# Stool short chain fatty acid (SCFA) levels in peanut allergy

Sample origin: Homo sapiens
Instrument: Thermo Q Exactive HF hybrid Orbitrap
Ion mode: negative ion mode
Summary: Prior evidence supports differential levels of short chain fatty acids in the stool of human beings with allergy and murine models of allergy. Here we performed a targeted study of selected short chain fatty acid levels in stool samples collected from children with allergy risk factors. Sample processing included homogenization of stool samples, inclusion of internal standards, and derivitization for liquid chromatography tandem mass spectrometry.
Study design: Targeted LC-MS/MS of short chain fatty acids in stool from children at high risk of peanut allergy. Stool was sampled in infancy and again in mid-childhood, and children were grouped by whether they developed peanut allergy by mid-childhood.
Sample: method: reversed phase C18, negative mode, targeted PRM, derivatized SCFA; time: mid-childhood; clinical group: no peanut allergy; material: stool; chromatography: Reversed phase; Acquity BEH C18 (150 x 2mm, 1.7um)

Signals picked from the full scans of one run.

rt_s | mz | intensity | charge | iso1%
518 | 253.903 | 4.1e3 | - | -
518 | 193.932 | 6.9e3 | - | -
518 | 311.852 | 4.2e3 | - | -
518 | 389.891 | 3.9e3 | - | -
518 | 181.937 | 3.9e3 | - | -
518 | 420.860 | 3.7e3 | - | -
518 | 265.890 | 9.9e3 | - | -
518 | 320.904 | 6.7e3 | - | -
518 | 314.851 | 4.9e3 | - | -
518 | 171.831 | 4.7e3 | - | -
519 | 217.865 | 9.8e3 | - | -
519 | 235.863 | 7.8e3 | - | -
519 | 395.909 | 5.7e3 | - | -
519 | 268.868 | 4.3e3 | - | -
519 | 167.107 | 3.8e3 | - | -
519 | 290.040 | 1.1e4 | - | -
519 | 212.100 | 7.2e3 | - | -
520 | 267.887 | 3.9e3 | - | -
520 | 475.837 | 3.8e3 | - | -
520 | 178.061 | 3.7e3 | - | -
520 | 257.103 | 1.0e4 | - | -
520 | 359.136 | 4.0e3 | - | -
520 | 218.970 | 3.6e3 | - | -
520 | 424.153 | 2.4e4 | 1 | 20
520 | 373.156 | 1.2e4 | - | -
520 | 378.148 | 6.7e3 | - | -
520 | 164.895 | 4.9e3 | - | -
520 | 492.806 | 4.0e3 | - | -
520 | 181.044 | 3.8e3 | - | -
520 | 423.083 | 3.8e3 | - | -
521 | 294.110 | 1.4e4 | - | -
521 | 346.137 | 8.7e3 | - | -
521 | 373.090 | 3.8e3 | - | -
521 | 447.221 | 5.5e3 | - | -
521 | 174.996 | 6.4e3 | - | -
521 | 182.899 | 1.1e4 | - | -
521 | 353.143 | 4.3e3 | - | -
521 | 196.894 | 3.6e3 | - | -
521 | 407.051 | 3.6e3 | - | -
521 | 181.917 | 3.6e3 | - | -
522 | 301.918 | 1.4e4 | - | -
522 | 279.085 | 1.0e4 | - | -
522 | 157.872 | 6.2e3 | - | -
522 | 207.836 | 1.1e4 | - | -
522 | 307.141 | 9.3e3 | - | -
522 | 196.946 | 1.3e4 | - | -
522 | 241.132 | 7.3e3 | - | -
522 | 257.909 | 3.7e3 | - | -
523 | 325.096 | 3.8e3 | - | -
523 | 492.806 | 3.6e3 | - | -
523 | 365.889 | 5.1e3 | - | -
523 | 218.934 | 3.6e3 | - | -
524 | 329.143 | 7.9e3 | - | -
524 | 171.831 | 4.3e3 | - | -
524 | 179.034 | 3.8e3 | - | -
524 | 341.143 | 1.3e4 | - | -
524 | 215.868 | 1.4e4 | - | -
524 | 209.833 | 4.2e3 | - | -
525 | 385.868 | 3.8e3 | - | -
525 | 356.831 | 9.8e3 | - | -
525 | 429.860 | 8.2e3 | - | -
525 | 433.837 | 4.9e3 | - | -
525 | 181.917 | 3.6e3 | - | -
526 | 332.932 | 4.6e3 | - | -
526 | 257.819 | 4.0e3 | - | -
526 | 375.844 | 3.7e3 | - | -
527 | 433.871 | 9.0e3 | - | -
527 | 470.104 | 6.9e3 | - | -
527 | 261.892 | 5.6e3 | - | -
527 | 287.913 | 3.9e3 | - | -
527 | 356.111 | 8.7e3 | - | -
527 | 350.858 | 5.6e3 | - | -
527 | 315.833 | 3.9e3 | - | -
528 | 357.174 | 2.1e4 | 1 | 24
528 | 196.946 | 1.4e4 | - | -
528 | 280.094 | 9.2e3 | - | -
528 | 202.918 | 6.2e3 | - | -
528 | 193.061 | 4.2e3 | - | -
528 | 181.086 | 5.6e3 | - | -
528 | 267.887 | 4.2e3 | - | -
528 | 159.886 | 3.8e3 | - | -
529 | 157.871 | 5.2e3 | - | -
529 | 365.889 | 4.7e3 | - | -
529 | 355.862 | 4.0e3 | - | -
529 | 263.889 | 3.6e3 | - | -
529 | 235.863 | 8.0e3 | - | -
529 | 193.926 | 6.0e3 | - | -
529 | 322.893 | 4.0e3 | - | -
529 | 290.899 | 3.9e3 | - | -
529 | 195.924 | 3.7e3 | - | -
529 | 302.078 | 3.6e3 | - | -
529 | 235.990 | 9.1e3 | - | -
529 | 174.996 | 6.1e3 | - | -
529 | 301.934 | 3.9e3 | - | -
530 | 273.923 | 5.5e3 | - | -
530 | 305.187 | 2.3e4 | 1 | 28
530 | 373.175 | 1.3e4 | - | -
530 | 267.909 | 1.1e4 | - | -
530 | 341.164 | 5.9e3 | - | -
530 | 363.870 | 5.0e3 | - | -
